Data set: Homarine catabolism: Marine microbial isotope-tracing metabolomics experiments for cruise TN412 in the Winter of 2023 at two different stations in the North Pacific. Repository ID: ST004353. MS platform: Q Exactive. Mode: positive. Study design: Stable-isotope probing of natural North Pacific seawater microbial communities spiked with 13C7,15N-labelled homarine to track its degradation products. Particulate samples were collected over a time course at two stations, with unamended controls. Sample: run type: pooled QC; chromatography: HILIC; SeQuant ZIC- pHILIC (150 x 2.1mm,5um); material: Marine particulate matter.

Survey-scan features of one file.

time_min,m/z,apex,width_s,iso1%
4.47,123.056,2.0e5,4,-
4.47,195.088,1.8e5,6,-
4.47,94.046,1.6e5,11,-
4.47,69.045,1.6e5,5,-
4.47,100.087,1.5e5,7,-
4.47,121.076,1.4e5,6,-
4.47,219.135,1.2e5,7,-
4.47,157.097,1.2e5,5,-
4.47,100.040,1.2e5,5,-
4.47,117.102,1.1e5,6,-
4.47,226.129,1.1e5,5,-
4.47,230.140,1.0e5,4,-
4.47,141.102,9.9e4,10,-
4.47,262.142,9.8e4,5,-
4.47,127.050,9.5e4,6,-
4.47,96.081,9.3e4,13,-
4.47,228.124,8.8e4,8,-
4.47,72.045,6.9e4,7,-
4.47,279.159,6.6e4,5,-
4.47,120.972,6.0e4,5,-
4.47,141.114,5.6e4,12,-
4.47,82.538,5.2e4,7,-
4.47,257.150,4.5e4,8,-
4.50,163.076,4.1e4,11,-
4.56,273.095,2.0e5,116,-
4.56,105.045,4.3e4,25,-
4.56,276.108,3.3e4,29,-
4.58,194.067,4.9e4,23,-
4.58,109.102,3.3e4,36,-
4.59,100.076,1.6e5,101,-
4.59,654.829,3.4e4,14,-
4.62,112.051,5.7e4,11,-
4.62,274.098,3.4e4,21,-
4.62,213.931,3.3e4,17,-
4.64,374.020,4.3e4,17,-
4.64,112.421,4.2e4,9,-
4.64,362.093,3.6e4,22,-
4.64,365.208,3.5e4,24,-
4.64,420.146,3.3e4,37,-
4.65,131.057,5.1e4,28,-
4.65,209.013,4.1e4,32,-
4.67,222.950,3.4e4,30,-
4.67,150.027,3.2e4,75,-
4.68,96.081,7.8e4,19,-
4.70,215.164,3.7e4,39,-
4.71,120.102,3.4e5,12,-
4.71,256.264,2.2e5,283,-
4.71,125.036,7.0e4,38,-
4.71,199.169,4.3e4,34,-
4.73,141.113,3.9e4,46,-
4.73,122.007,3.4e4,5,-
4.77,112.421,4.8e4,16,-
4.79,112.175,5.0e4,9,-
4.81,318.028,3.1e4,23,-
4.81,226.128,3.1e4,6,-
4.82,224.095,7.3e4,16,-
4.82,112.062,5.1e4,6,-
4.82,126.092,3.3e4,40,-
4.84,127.033,9.0e4,42,-
4.84,340.348,4.0e4,72,-
4.90,95.025,1.1e5,92,-
4.91,140.082,3.5e5,4,-
4.91,125.082,3.3e5,4,-
4.91,151.098,3.3e5,4,-
4.91,136.087,3.1e5,4,-
4.91,101.071,2.6e5,4,-
4.91,165.114,2.1e5,4,-
4.91,109.076,1.8e5,4,-
4.91,111.092,1.7e5,4,-
4.91,164.093,1.6e5,7,-
4.91,113.071,1.5e5,11,-
4.91,128.082,1.5e5,5,-
4.91,166.098,1.4e5,4,-
4.91,126.066,1.4e5,8,-
4.91,114.066,1.3e5,4,-
4.91,138.066,1.3e5,4,-
4.91,126.103,1.3e5,5,-
4.91,152.082,1.3e5,6,-
4.91,108.056,1.2e5,7,-
4.91,127.087,1.0e5,5,-
4.91,148.087,1.0e5,7,-
4.91,115.087,9.2e4,4,-
4.91,153.077,8.5e4,8,-
4.91,100.051,7.5e4,5,-
4.91,144.077,6.0e4,7,-
4.91,99.092,5.9e4,10,-
4.91,93.045,5.7e4,5,-
4.91,105.045,5.6e4,13,-
4.91,216.060,4.2e4,31,-
4.91,129.102,4.0e4,14,-
4.91,228.123,3.9e4,10,-
4.91,157.097,3.7e4,20,-
4.91,102.128,3.5e4,35,-
4.91,257.150,3.3e4,26,-
4.91,141.102,3.1e4,8,-
4.96,251.991,1.8e5,426,-
4.96,154.053,6.1e4,17,-
4.96,112.421,5.8e4,7,-
4.96,366.373,3.4e4,35,-
4.96,125.090,3.1e4,24,-
